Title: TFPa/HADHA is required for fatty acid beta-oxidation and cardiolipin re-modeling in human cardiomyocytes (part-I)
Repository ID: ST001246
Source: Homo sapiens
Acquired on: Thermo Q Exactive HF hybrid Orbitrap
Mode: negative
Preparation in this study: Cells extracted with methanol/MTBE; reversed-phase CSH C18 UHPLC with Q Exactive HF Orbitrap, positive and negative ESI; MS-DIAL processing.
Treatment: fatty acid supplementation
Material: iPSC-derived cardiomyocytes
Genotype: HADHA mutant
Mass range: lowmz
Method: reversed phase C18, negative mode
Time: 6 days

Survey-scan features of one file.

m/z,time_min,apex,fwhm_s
345.137,6.19,1.9e5,7
594.547,6.19,1.0e6,4
783.575,6.19,1.4e5,4
341.128,6.19,1.3e5,4
379.280,6.19,1.3e5,4
697.437,6.21,1.1e5,7
595.550,6.22,3.8e5,5
782.572,6.22,2.9e5,5
637.505,6.22,4.4e5,4
718.540,6.22,1.5e5,2
898.656,6.22,1.3e5,5
329.191,6.22,1.2e5,4
841.578,6.22,1.2e5,2
115.919,6.23,9.0e5,17
651.521,6.23,8.2e5,4
394.263,6.23,5.5e5,9
146.965,6.23,2.9e5,2
156.980,6.23,2.8e5,14
857.678,6.23,2.5e5,3
820.588,6.23,2.4e5,3
493.360,6.23,2.4e5,10
844.608,6.23,2.0e5,7
158.938,6.23,1.5e5,5
508.350,6.23,1.3e5,5
212.129,6.24,8.2e5,6
211.227,6.24,2.2e5,4
212.928,6.24,2.2e5,4
114.935,6.25,2.4e5,4
636.558,6.25,2.1e5,5
128.034,6.25,1.1e5,5
226.090,6.25,1.1e5,9
127.000,6.26,8.5e5,47
889.703,6.26,4.1e5,5
650.574,6.26,2.5e5,5
804.616,6.26,1.7e5,3
212.052,6.26,1.2e5,7
331.268,6.27,2.6e5,8
368.247,6.27,2.0e5,8
875.687,6.27,1.7e5,5
139.006,6.28,3.2e5,17
369.241,6.28,3.1e5,8
653.550,6.28,2.3e5,5
626.526,6.28,1.8e5,4
750.539,6.28,1.7e5,4
116.920,6.28,1.5e5,8
755.578,6.28,5.6e5,6
794.572,6.28,5.6e5,4
146.965,6.28,4.1e5,5
109.039,6.28,3.4e5,122
856.645,6.28,1.6e5,3
367.244,6.29,9.9e5,8
677.537,6.29,4.8e5,4
663.521,6.29,3.6e5,3
160.973,6.29,1.8e5,10
831.632,6.29,1.5e5,4
836.536,6.29,1.3e5,5
212.100,6.29,1.1e5,4
157.051,6.30,2.0e5,16
861.584,6.30,1.8e5,5
816.614,6.30,1.6e5,5
220.020,6.30,1.3e5,6
263.950,6.30,1.2e5,7
215.896,6.31,1.4e5,6
208.354,6.31,1.3e5,7
171.066,6.31,1.4e5,10
171.138,6.31,1.3e5,7
863.557,6.31,1.2e5,4
212.014,6.32,4.0e5,3
134.894,6.32,3.2e5,5
860.580,6.32,3.1e5,7
830.630,6.32,2.9e5,6
837.540,6.32,1.4e5,6
473.283,6.32,1.2e5,5
212.133,6.33,8.1e5,4
834.565,6.33,4.8e5,5
846.564,6.33,1.7e5,5
810.521,6.33,1.6e5,7
820.549,6.34,2.4e5,6
212.926,6.34,1.8e5,4
294.179,6.34,1.5e5,5
114.935,6.34,2.3e5,6
130.040,6.35,4.2e5,191
835.568,6.35,2.6e5,5
806.630,6.36,7.7e5,4
792.613,6.36,3.1e5,4
821.552,6.36,1.5e5,5
898.656,6.37,5.4e5,4
152.389,6.37,5.3e5,5
155.893,6.37,4.7e5,5
648.568,6.37,4.4e5,5
721.542,6.37,3.3e5,6
152.393,6.37,3.1e5,5
155.897,6.37,2.5e5,5
766.577,6.37,2.5e5,4
884.640,6.37,2.1e5,4
152.640,6.37,2.1e5,5
156.144,6.37,1.9e5,5
664.564,6.37,1.9e5,3
609.827,6.37,1.6e5,2
609.276,6.37,1.5e5,4
623.852,6.37,1.4e5,2
156.148,6.37,1.4e5,5
152.644,6.37,1.2e5,5
623.283,6.37,1.2e5,4
565.559,6.38,3.1e5,5
655.564,6.38,1.6e5,5
208.351,6.38,1.6e5,39
212.097,6.40,1.5e5,9
304.247,6.40,1.4e5,8
212.130,6.41,7.8e5,12
818.630,6.41,1.4e5,5
647.585,6.41,1.4e5,5
149.882,6.41,1.4e5,4
639.568,6.41,1.3e5,4
156.637,6.41,1.2e5,5
628.555,6.42,9.9e5,5
127.000,6.42,9.8e5,6
529.463,6.42,8.5e5,4
212.015,6.42,4.7e5,2
784.549,6.42,3.0e5,3
832.645,6.42,2.7e5,4
677.538,6.42,2.2e5,4
760.504,6.42,1.8e5,2
722.545,6.42,1.8e5,2
770.533,6.42,1.7e5,4
178.061,6.42,1.6e5,11
652.565,6.42,1.1e5,2
780.593,6.43,6.5e5,4
132.019,6.43,4.4e5,9
840.577,6.43,1.7e5,2
681.488,6.43,1.7e5,5
146.965,6.44,3.4e5,5
212.020,6.45,6.7e5,4
212.050,6.45,1.1e5,14
116.927,6.46,6.1e5,25
101.932,6.46,5.7e5,26
369.241,6.46,3.3e5,7
156.980,6.46,3.0e5,7
212.056,6.46,2.6e5,26
786.521,6.46,2.5e5,6
813.541,6.46,2.3e5,3
211.227,6.46,2.0e5,9
212.926,6.46,2.0e5,11
368.247,6.46,1.9e5,6
116.920,6.46,1.4e5,5
159.975,6.46,6.1e5,28
810.565,6.46,6.1e5,5
139.006,6.46,4.0e5,5
796.550,6.46,3.1e5,5
114.935,6.46,2.1e5,4
159.978,6.46,2.0e5,8
182.140,6.46,1.3e5,5
212.019,6.48,8.3e5,13
329.191,6.48,1.3e5,5
203.057,6.49,1.2e5,6
469.426,6.50,1.9e5,4
325.184,6.50,1.7e5,7
473.283,6.50,1.4e5,7
451.310,6.50,1.1e5,3
134.894,6.50,4.2e5,5
766.577,6.50,4.0e5,5
878.591,6.50,2.7e5,3
507.375,6.50,2.4e5,11
864.575,6.50,1.8e5,3
420.323,6.50,1.8e5,5
612.558,6.50,1.7e5,3
403.307,6.50,1.3e5,10
344.135,6.51,9.3e5,16
450.315,6.51,3.7e5,13
288.031,6.51,3.0e5,26
298.130,6.51,2.6e5,12
635.574,6.51,2.3e5,4
338.198,6.51,1.2e5,2
704.561,6.52,6.3e5,4
114.935,6.52,2.7e5,7
804.593,6.52,2.4e5,5
383.175,6.52,1.6e5,12
621.558,6.52,1.3e5,3
822.604,6.52,2.0e5,4
345.138,6.54,1.8e5,14
212.015,6.55,7.0e5,4
359.154,6.56,1.9e5,12
255.073,6.56,1.5e5,7
464.331,6.56,4.1e5,16
302.089,6.56,3.3e5,16
645.510,6.56,2.6e5,3
272.096,6.56,2.1e5,16
273.979,6.56,1.7e5,5
226.090,6.56,1.5e5,11
772.641,6.56,1.4e5,4
313.079,6.57,7.6e5,3
293.176,6.57,7.4e5,16
165.040,6.57,5.9e5,3
331.267,6.57,5.0e5,6
847.645,6.57,4.5e5,5
797.656,6.57,4.5e5,5
939.680,6.57,4.3e5,6
223.028,6.57,3.6e5,4
659.527,6.57,3.2e5,4
677.537,6.57,3.1e5,4
953.695,6.57,3.0e5,5
663.522,6.57,2.5e5,3
771.638,6.57,1.7e5,5
577.415,6.57,1.6e5,10
726.582,6.57,1.5e5,2
619.462,6.57,1.5e5,7
155.070,6.57,1.4e5,6
259.119,6.57,1.3e5,4
217.923,6.57,1.2e5,4
925.665,6.57,1.2e5,4
819.640,6.57,1.1e5,3
241.056,6.57,1.1e5,3
127.000,6.58,9.3e5,5
913.664,6.58,2.5e5,5
286.112,6.58,1.8e5,28
240.059,6.58,1.8e5,2
927.679,6.58,1.7e5,5
416.284,6.58,1.6e5,5
212.134,6.58,5.8e5,3
212.097,6.58,1.6e5,4
671.526,6.60,2.5e5,5
769.624,6.60,2.2e5,5
212.129,6.61,7.2e5,3
212.016,6.61,6.8e5,2
821.633,6.61,2.3e5,5
117.045,6.61,1.3e5,4
685.542,6.62,3.4e5,5
613.545,6.62,4.6e5,5
860.640,6.62,1.8e5,5
874.657,6.63,4.6e5,5
120.056,6.63,4.1e5,69
577.568,6.63,1.4e5,4
134.071,6.63,1.2e5,5
740.642,6.64,2.8e5,4
132.366,6.64,2.7e5,4
704.556,6.64,2.4e5,4
565.440,6.64,2.3e5,4
689.537,6.64,2.2e5,4
738.554,6.64,1.8e5,4
132.369,6.64,1.4e5,5
882.661,6.64,1.3e5,3
116.927,6.65,6.0e5,3
212.926,6.65,1.9e5,3
211.229,6.65,1.8e5,4
714.627,6.65,1.3e5,3
212.015,6.66,6.4e5,3
716.597,6.66,5.4e5,4
703.552,6.66,3.9e5,5
743.616,6.66,2.7e5,4
690.582,6.66,2.4e5,5
726.626,6.66,2.0e5,3
508.350,6.66,1.6e5,4
166.032,6.66,1.5e5,28
840.607,6.66,1.5e5,2
741.646,6.66,1.4e5,3
900.672,6.66,1.3e5,4
122.035,6.67,2.1e5,77
114.935,6.68,2.2e5,36
822.604,6.68,1.6e5,3
627.521,6.71,9.6e5,5
118.040,6.71,4.5e5,79
613.505,6.71,2.8e5,4
212.131,6.71,8.2e5,5
116.024,6.71,2.1e5,229
603.477,6.71,1.5e5,4
116.927,6.73,8.3e5,6
577.568,6.73,3.2e5,4
806.608,6.73,1.9e5,5
212.097,6.73,1.8e5,5
746.572,6.73,1.4e5,4
276.992,6.73,1.4e5,5
243.953,6.73,1.3e5,7
737.552,6.74,1.1e6,5
311.169,6.74,1.5e5,15
282.252,6.74,1.3e5,5
212.928,6.74,2.2e5,8
212.134,6.75,4.8e5,5
119.946,6.75,2.8e5,8
116.971,6.75,1.7e5,7
143.990,6.75,1.3e5,4
679.509,6.76,7.0e5,4
629.492,6.76,6.9e5,4
139.006,6.76,4.1e5,11
706.527,6.76,1.5e5,3
359.154,6.76,1.4e5,8
158.938,6.76,1.4e5,3
854.590,6.76,1.4e5,3
101.932,6.77,7.0e5,15
134.894,6.77,2.3e5,8
298.130,6.77,2.2e5,9
157.051,6.77,1.9e5,110
420.323,6.77,1.5e5,7
610.579,6.77,3.7e5,5
619.462,6.77,1.6e5,3
729.568,6.77,1.5e5,5
434.339,6.77,1.5e5,10
417.322,6.77,1.4e5,8
135.035,6.78,2.0e5,42
145.051,6.78,1.7e5,10
212.018,6.79,7.5e5,5
212.128,6.79,6.7e5,5
596.563,6.80,4.4e5,4
873.708,6.80,1.8e5,5
859.691,6.80,1.5e5,3
844.645,6.80,5.1e5,5
798.603,6.80,3.7e5,6
611.582,6.80,2.1e5,3
493.360,6.80,1.7e5,6
656.512,6.80,1.2e5,7
968.653,6.80,1.2e5,3
605.447,6.80,1.2e5,3
665.537,6.81,1.0e6,4
862.596,6.81,6.4e5,5
868.690,6.81,4.8e5,4
848.580,6.81,3.4e5,5
838.552,6.81,2.6e5,6
865.571,6.81,2.2e5,5
854.674,6.81,1.9e5,4
345.138,6.81,1.6e5,7
473.283,6.81,1.2e5,8
146.035,6.81,1.1e5,7
369.159,6.81,1.1e5,6
639.577,6.82,8.8e5,4
845.647,6.82,5.1e5,4
678.605,6.82,4.7e5,4
871.660,6.82,3.3e5,4
631.545,6.82,2.2e5,4
843.677,6.82,2.0e5,5
304.247,6.82,1.2e5,3
805.624,6.82,1.2e5,4
171.138,6.82,1.1e5,4
212.131,6.83,8.2e5,14
212.049,6.83,1.3e5,6
752.551,6.84,7.4e5,4
664.590,6.84,4.3e5,4
592.567,6.84,2.2e5,4
640.579,6.84,2.1e5,5
778.566,6.84,1.9e5,4
116.920,6.84,1.6e5,15
818.630,6.85,3.9e5,4
842.674,6.85,3.6e5,5
828.659,6.85,1.5e5,5
134.071,6.85,1.2e5,9
116.927,6.86,8.9e5,6
212.015,6.86,6.1e5,9
211.228,6.86,2.2e5,4
212.925,6.86,2.2e5,4
208.353,6.86,1.5e5,5
212.097,6.86,1.3e5,6
822.608,6.86,1.2e5,5
622.579,6.87,7.2e5,5
636.594,6.87,7.1e5,4
212.928,6.87,2.0e5,3
215.896,6.87,1.4e5,3
612.550,6.88,2.2e5,4
198.059,6.89,1.8e5,16
394.263,6.89,7.8e5,15
691.609,6.89,6.5e5,4
859.693,6.89,4.9e5,4
481.331,6.89,2.4e5,12
845.679,6.89,2.3e5,4
508.350,6.89,2.0e5,12
116.971,6.89,1.9e5,4
379.268,6.89,1.8e5,2
279.233,6.89,1.7e5,5
370.244,6.89,1.4e5,13
212.056,6.90,2.5e5,8
291.008,6.91,1.2e5,4
692.612,6.92,1.3e5,4
782.608,6.92,9.4e5,4
804.583,6.92,7.2e5,4
527.447,6.92,4.5e5,4
654.560,6.92,4.5e5,4
112.984,6.92,4.3e5,24
678.605,6.92,4.2e5,4
664.589,6.92,3.3e5,3
102.931,6.92,2.2e5,34
840.574,6.92,1.3e5,5
134.035,6.93,2.3e5,194
644.600,6.93,1.4e5,5
778.567,6.94,2.4e5,4
211.230,6.94,1.5e5,4
116.927,6.98,1.0e6,7
220.020,6.98,2.1e5,14
143.990,6.98,1.6e5,11
212.051,6.98,1.3e5,14
117.927,6.98,1.3e5,11
212.015,6.99,5.0e5,3
212.093,6.99,3.0e5,26
101.933,7.00,7.2e5,22
369.241,7.00,6.0e5,13
368.247,7.00,3.4e5,25
243.953,7.00,2.6e5,9
116.971,7.00,2.5e5,10
116.920,7.00,2.0e5,10
111.019,7.00,1.3e5,2
116.927,7.01,1.0e6,14
119.946,7.01,3.7e5,12
121.943,7.01,1.7e5,5
395.266,7.01,1.5e5,12
